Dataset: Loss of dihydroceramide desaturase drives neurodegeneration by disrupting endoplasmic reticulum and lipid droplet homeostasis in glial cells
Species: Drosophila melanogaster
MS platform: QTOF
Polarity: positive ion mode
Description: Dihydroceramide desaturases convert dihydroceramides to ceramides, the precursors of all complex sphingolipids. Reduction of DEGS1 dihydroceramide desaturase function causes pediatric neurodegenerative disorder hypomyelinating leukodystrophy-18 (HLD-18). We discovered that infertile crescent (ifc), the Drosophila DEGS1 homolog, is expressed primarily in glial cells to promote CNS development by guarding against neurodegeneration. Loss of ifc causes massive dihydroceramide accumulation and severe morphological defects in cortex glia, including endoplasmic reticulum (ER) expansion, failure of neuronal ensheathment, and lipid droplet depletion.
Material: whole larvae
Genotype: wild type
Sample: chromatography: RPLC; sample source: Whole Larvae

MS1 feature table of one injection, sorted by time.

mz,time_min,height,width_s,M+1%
70.064,1.46,5.6e3,7,-
232.152,1.46,4.3e3,7,-
56.049,1.46,2.6e3,8,-
347.121,1.46,2.5e3,10,-
156.042,1.46,2.5e3,7,-
541.261,1.46,2.1e3,5,-
274.163,1.46,1.9e3,8,-
358.149,1.46,1.8e3,9,-
474.217,1.46,1.8e3,5,-
169.034,1.46,1.7e3,6,-
524.196,1.46,1.7e3,5,-
228.972,1.46,1.6e3,4,-
629.313,1.46,1.5e3,5,-
133.031,1.47,6.4e3,6,-
104.054,1.47,5.7e3,6,-
175.000,1.47,5.3e3,5,-
105.044,1.47,5.0e3,8,-
453.210,1.47,4.0e3,4,29
98.059,1.47,3.1e3,12,-
247.043,1.47,3.1e3,4,-
88.021,1.47,2.8e3,4,-
219.140,1.47,2.7e3,11,-
373.137,1.47,2.7e3,5,26
209.091,1.47,2.2e3,7,-
159.091,1.47,2.1e3,10,-
260.051,1.47,2.0e3,3,-
227.138,1.47,2.0e3,11,-
585.287,1.47,1.8e3,6,-
249.060,1.47,1.6e3,5,-
69.069,1.47,1.5e3,8,-
110.034,1.47,1.5e3,8,-
316.211,1.47,1.5e3,12,-
112.050,1.47,1.5e3,9,-
88.038,1.47,1.4e3,4,-
150.058,1.47,7.7e3,7,-
131.050,1.47,7.4e3,6,15
268.104,1.47,7.4e3,6,-
229.154,1.47,7.1e3,9,16
107.048,1.47,6.6e3,7,-
409.183,1.47,4.8e3,4,-
497.235,1.47,3.6e3,4,-
146.059,1.47,3.2e3,10,-
226.024,1.47,2.9e3,3,-
213.123,1.47,2.7e3,8,-
415.101,1.47,2.1e3,8,-
94.064,1.47,1.9e3,10,-
263.016,1.47,1.8e3,5,-
349.183,1.47,1.8e3,4,-
144.079,1.47,1.7e3,9,-
366.160,1.47,1.5e3,4,-
152.054,1.47,1.4e3,5,-
205.096,1.48,1.1e4,5,18
305.157,1.48,6.2e3,4,-
261.059,1.48,6.2e3,9,-
377.145,1.48,4.5e3,9,-
210.049,1.48,4.4e3,5,-
149.060,1.48,3.7e3,3,-
93.069,1.48,3.5e3,5,-
202.070,1.48,2.8e3,4,-
79.053,1.48,2.5e3,3,-
409.136,1.48,2.3e3,9,-
192.069,1.48,1.9e3,4,-
152.068,1.48,1.7e3,12,-
390.153,1.48,1.5e3,8,-
267.109,1.48,1.5e3,7,-
477.119,1.48,1.5e3,4,-
113.032,1.48,1.5e3,12,-
180.089,1.49,9.1e3,6,18
135.002,1.49,9.0e3,4,-
425.110,1.49,6.8e3,8,26
218.043,1.49,6.0e3,4,-
162.997,1.49,5.1e3,3,-
184.979,1.49,3.6e3,3,-
150.976,1.49,3.6e3,4,-
283.174,1.49,3.4e3,9,-
200.954,1.49,3.2e3,4,-
202.106,1.49,2.8e3,8,-
344.227,1.49,2.7e3,9,-
178.972,1.49,2.7e3,3,-
179.062,1.49,2.6e3,14,-
280.056,1.49,2.4e3,4,-
387.154,1.49,2.0e3,9,-
264.082,1.49,1.9e3,4,-
388.254,1.49,1.7e3,7,-
173.129,1.49,1.5e3,8,-
476.305,1.49,1.5e3,8,-
239.148,1.50,1.0e4,8,-
173.078,1.50,8.5e3,6,10
171.148,1.50,5.7e3,13,-
89.059,1.50,4.8e3,10,-
111.055,1.50,2.8e3,26,-
189.052,1.50,2.5e3,6,-
166.950,1.50,2.4e3,3,-
131.092,1.50,2.2e3,12,-
346.062,1.50,2.2e3,3,-
256.174,1.50,2.1e3,9,-
432.279,1.50,1.7e3,9,-
227.084,1.50,1.6e3,9,-
181.025,1.50,1.5e3,7,-
203.009,1.50,1.5e3,4,-
151.096,1.51,4.7e3,8,-
245.096,1.51,3.3e3,9,-
148.114,1.51,3.1e3,11,-
283.050,1.51,2.5e3,8,-
267.078,1.51,2.1e3,9,-
80.049,1.51,1.9e3,6,-
289.091,1.51,1.7e3,7,-
218.077,1.52,1.1e4,8,-
124.040,1.52,9.7e3,3,-
194.031,1.52,9.7e3,12,9
100.020,1.52,5.7e3,8,-
189.130,1.52,1.6e3,11,-
120.052,1.52,1.6e3,3,-
81.044,1.52,4.6e3,21,-
94.041,1.52,1.7e3,15,-
95.059,1.53,1.1e4,27,-
198.100,1.53,2.0e3,14,-
139.050,1.53,2.0e3,11,-
150.074,1.53,1.8e3,7,-
82.052,1.54,7.0e3,21,-
131.127,1.54,4.4e3,13,-
1051.715,1.54,1.7e3,4,-
93.043,1.55,8.9e3,14,-
189.175,1.55,5.7e3,14,-
399.144,1.55,4.9e3,19,-
526.862,1.55,2.9e3,5,45
346.222,1.55,1.9e3,8,-
86.059,1.56,2.2e3,10,-
351.243,1.56,1.5e3,7,-
300.200,1.57,4.7e3,9,19
122.095,1.57,4.2e3,5,-
599.389,1.57,4.1e3,4,46
526.361,1.57,4.5e3,6,29
109.061,1.57,1.5e3,4,-
279.136,1.58,6.4e3,8,21
298.097,1.58,3.2e3,9,-
245.157,1.58,2.6e3,4,-
425.214,1.58,1.9e3,13,-
123.089,1.58,1.9e3,22,-
253.162,1.58,1.8e3,8,-
304.210,1.59,7.2e3,6,20
180.098,1.59,6.5e3,3,-
422.183,1.59,6.3e3,5,23
369.160,1.59,2.3e3,7,-
299.095,1.59,1.6e3,3,-
191.081,1.59,1.6e3,10,-
412.195,1.59,1.6e3,6,-
260.186,1.60,7.7e3,6,-
149.072,1.60,7.7e3,8,-
359.103,1.60,7.4e3,7,20
266.234,1.60,4.1e3,5,48
138.090,1.60,2.7e3,11,-
374.252,1.60,2.6e3,6,-
679.415,1.60,2.4e3,6,42
549.401,1.60,2.1e3,7,-
229.101,1.60,2.0e3,6,-
418.153,1.60,2.0e3,5,-
380.256,1.60,1.9e3,6,-
296.184,1.60,1.7e3,4,-
289.219,1.60,1.6e3,5,-
85.046,1.60,1.4e3,4,-
460.139,1.61,1.0e4,6,26
444.165,1.61,7.4e3,6,26
232.102,1.61,6.7e3,7,-
343.128,1.61,4.1e3,6,-
441.787,1.61,4.0e3,5,73
882.568,1.61,3.3e3,5,59
240.148,1.61,3.3e3,5,-
209.137,1.61,3.2e3,6,-
416.226,1.61,2.7e3,6,-
210.109,1.61,2.0e3,4,-
245.135,1.61,1.9e3,5,-
247.093,1.61,1.7e3,6,-
353.184,1.61,1.7e3,7,-
170.116,1.61,1.6e3,10,-
100.075,1.62,9.8e3,13,-
331.204,1.62,5.4e3,8,32
402.284,1.62,4.2e3,8,-
531.462,1.62,4.1e3,6,40
213.110,1.62,3.8e3,7,-
148.094,1.62,2.9e3,3,-
243.119,1.62,2.7e3,7,-
259.150,1.62,2.4e3,8,-
438.210,1.62,1.9e3,5,-
191.128,1.62,1.9e3,7,-
229.082,1.62,1.9e3,7,-
181.168,1.62,1.6e3,4,-
201.108,1.62,1.6e3,7,-
139.096,1.62,1.6e3,12,-
400.267,1.62,1.5e3,5,-
286.200,1.62,2.6e3,6,-
210.169,1.62,2.2e3,8,-
454.183,1.62,1.9e3,6,47
115.092,1.62,1.6e3,4,-
186.221,1.62,1.6e3,12,-
135.100,1.62,1.5e3,8,-
209.200,1.62,1.5e3,6,-
288.216,1.63,5.9e3,8,-
355.154,1.63,2.2e3,19,-
268.174,1.63,1.4e3,7,-
172.094,1.64,7.7e3,8,12
88.076,1.64,3.7e3,14,-
115.076,1.64,3.1e3,8,-
330.227,1.64,2.2e3,8,-
287.144,1.65,3.4e3,9,-
353.145,1.66,1.1e4,4,28
332.242,1.66,7.4e3,8,21
106.085,1.66,4.0e3,11,-
441.189,1.66,3.6e3,25,-
57.032,1.66,3.4e3,8,-
574.421,1.66,3.0e3,6,-
189.159,1.66,2.3e3,10,-
237.169,1.66,2.2e3,7,-
160.181,1.66,1.8e3,18,-
287.089,1.66,1.5e3,8,-
174.159,1.67,2.9e3,27,-
146.165,1.67,1.9e3,25,-
148.097,1.67,3.9e3,9,-
174.134,1.67,1.5e3,13,-
112.086,1.68,6.4e3,25,-
232.142,1.68,6.1e3,24,-
239.114,1.68,4.5e3,19,-
126.093,1.68,2.1e3,28,-
271.152,1.69,7.0e3,4,-
348.189,1.69,4.4e3,3,-
231.159,1.69,2.7e3,3,-
334.215,1.69,2.1e3,18,-
302.233,1.70,1.1e4,4,24
249.170,1.70,5.6e3,4,23
287.126,1.70,4.1e3,3,-
295.212,1.70,2.0e3,7,-
266.196,1.70,1.6e3,3,-
143.117,1.70,1.5e3,21,-
242.285,1.71,5.9e3,3,15
430.244,1.71,1.8e3,2,-
217.107,1.72,6.8e3,3,-
239.089,1.72,2.8e3,3,-
345.131,1.72,2.0e3,12,-
173.082,1.72,1.8e3,3,-
759.382,1.72,4.7e3,5,45
570.343,1.72,2.0e3,4,37
255.064,1.72,2.0e3,4,-
368.225,1.72,1.5e3,10,-
358.179,1.74,2.7e3,3,-
257.058,1.74,2.5e3,3,-
88.086,1.74,1.9e3,55,-
159.082,1.74,1.5e3,4,-
344.163,1.74,1.4e3,3,-
242.125,1.75,4.9e3,17,-
233.079,1.75,2.0e3,6,-
312.240,1.75,1.8e3,6,-
428.301,1.75,1.7e3,3,-
101.060,1.76,5.0e3,4,-
257.136,1.76,3.6e3,4,-
235.154,1.76,3.2e3,4,-
137.046,1.76,3.0e3,44,-
232.163,1.76,2.1e3,9,-
238.121,1.76,1.5e3,4,-
324.238,1.76,9.5e3,4,21
345.168,1.76,3.5e3,3,-
289.201,1.76,2.1e3,4,-
273.111,1.76,1.6e3,4,-
307.211,1.76,1.5e3,4,-
329.193,1.77,6.9e3,4,17
267.158,1.77,1.7e3,5,-
129.102,1.77,1.7e3,11,-
326.254,1.78,6.1e3,4,21
583.378,1.78,5.4e3,6,76
324.207,1.78,1.8e3,8,-
1165.746,1.78,1.8e3,6,67
347.183,1.79,6.1e3,4,30
322.213,1.79,1.9e3,3,-
131.111,1.79,1.9e3,51,-
283.130,1.79,1.6e3,6,-
1162.559,1.79,1.5e3,26,-
358.259,1.80,9.0e3,4,27
352.217,1.80,2.9e3,5,-
1162.185,1.80,1.7e3,39,-
122.054,1.80,1.6e3,25,-
572.405,1.81,1.5e3,6,44
540.329,1.81,1.4e3,4,-
403.233,1.81,2.1e3,8,-
226.180,1.82,7.1e3,4,-
266.173,1.82,4.5e3,3,-
470.296,1.82,1.8e3,3,-
288.228,1.82,1.6e3,5,-
301.106,1.82,1.5e3,6,-
282.147,1.83,7.4e3,3,21
207.159,1.83,6.5e3,4,-
244.191,1.83,4.2e3,4,-
89.060,1.83,2.7e3,4,-
229.143,1.83,2.0e3,7,-
393.311,1.83,1.7e3,5,-
163.131,1.84,7.2e3,3,-
430.317,1.84,6.9e3,4,32
264.181,1.85,6.1e3,4,-
107.071,1.85,2.5e3,4,-
218.211,1.85,2.4e3,3,-
185.115,1.85,2.3e3,3,-
171.102,1.85,1.6e3,3,-
238.121,1.85,1.5e3,3,-
426.270,1.86,4.0e3,4,23
310.223,1.86,3.5e3,5,-
233.166,1.86,3.2e3,4,-
382.280,1.86,8.2e3,5,27
293.196,1.86,4.6e3,5,28
315.178,1.86,4.3e3,4,-
221.175,1.86,3.3e3,7,17
97.075,1.86,3.0e3,98,-
387.235,1.86,2.5e3,4,-
331.152,1.86,2.1e3,4,-
389.252,1.87,4.8e3,5,24
171.149,1.87,4.7e3,4,-
367.269,1.87,4.0e3,5,29
243.157,1.87,3.9e3,7,19
328.248,1.87,3.8e3,4,26
287.183,1.87,2.0e3,4,-
1016.598,1.87,1.9e3,19,-
382.244,1.88,7.5e3,4,22
265.201,1.88,3.6e3,4,26
387.198,1.88,2.5e3,2,-
403.173,1.88,1.5e3,5,-
405.225,1.89,2.0e3,5,32
572.365,1.89,1.7e3,5,-
295.147,1.90,1.7e3,5,-
352.232,1.91,2.1e3,4,30
153.138,1.91,1.6e3,31,-
357.189,1.91,1.5e3,5,-
315.266,1.91,1.6e3,4,-
528.338,1.92,3.8e3,4,38
338.220,1.92,2.8e3,5,-
137.057,1.92,1.8e3,4,-
387.182,1.93,4.4e3,3,26
425.136,1.93,3.7e3,4,29
445.235,1.93,1.7e3,3,-
123.086,1.93,1.5e3,2,-
308.207,1.94,7.6e3,4,26
291.181,1.94,6.0e3,4,24
274.181,1.94,1.8e3,3,-
1118.057,1.94,1.7e3,30,-
324.229,1.94,1.6e3,6,-
313.162,1.95,9.6e3,4,21
173.082,1.95,2.1e3,4,-
488.301,1.95,1.9e3,4,-
1162.436,1.95,1.5e3,57,-
484.312,1.96,5.8e3,4,25
241.222,1.96,3.5e3,39,-
335.217,1.96,1.9e3,5,-
217.998,1.96,1.8e3,21,-
396.260,1.96,3.1e3,6,27
131.070,1.97,2.6e3,6,-
189.113,1.97,1.7e3,6,-
95.085,1.97,1.4e3,24,-
440.321,1.98,7.9e3,4,26
111.090,1.98,2.0e3,4,-
366.249,1.98,1.7e3,4,-
463.266,1.98,1.5e3,5,-
368.264,1.99,5.9e3,4,29
123.090,1.99,1.8e3,39,-
194.190,1.99,1.6e3,4,-
206.191,1.99,1.6e3,3,-
425.311,1.99,1.5e3,4,-
442.337,2.00,1.1e4,5,24
261.110,2.00,4.4e3,4,-
330.264,2.00,4.2e3,4,26
163.075,2.00,3.0e3,4,-
373.219,2.00,2.6e3,4,-
236.908,2.00,1.8e3,52,-
447.290,2.00,1.7e3,4,-
227.207,2.00,1.6e3,10,-
374.185,2.00,1.6e3,4,39
440.286,2.01,7.2e3,4,25
228.196,2.01,4.2e3,7,20
456.331,2.01,3.4e3,3,33
340.269,2.01,2.9e3,5,-
233.171,2.01,2.4e3,5,-
517.363,2.02,7.7e3,4,31
301.198,2.03,2.4e3,6,-
279.218,2.03,1.9e3,9,-
586.380,2.04,2.6e3,4,41
1118.158,2.04,1.8e3,26,-
628.384,2.05,8.4e3,3,37
293.109,2.05,1.8e3,3,-
448.236,2.06,3.1e3,3,-
1118.258,2.06,1.8e3,4,-
93.069,2.06,6.6e3,4,-
476.228,2.06,6.5e3,4,35
281.102,2.06,4.5e3,5,27
542.249,2.06,4.5e3,4,32
811.308,2.06,4.3e3,3,46
533.251,2.06,3.1e3,4,33
103.053,2.06,2.1e3,6,-
541.301,2.06,1.5e3,4,-
77.038,2.07,6.6e3,4,11
369.169,2.07,3.6e3,4,27
527.285,2.07,3.3e3,5,37
448.233,2.07,3.2e3,4,27
129.054,2.07,2.8e3,4,-
366.198,2.07,1.8e3,4,-
542.353,2.08,3.8e3,4,32
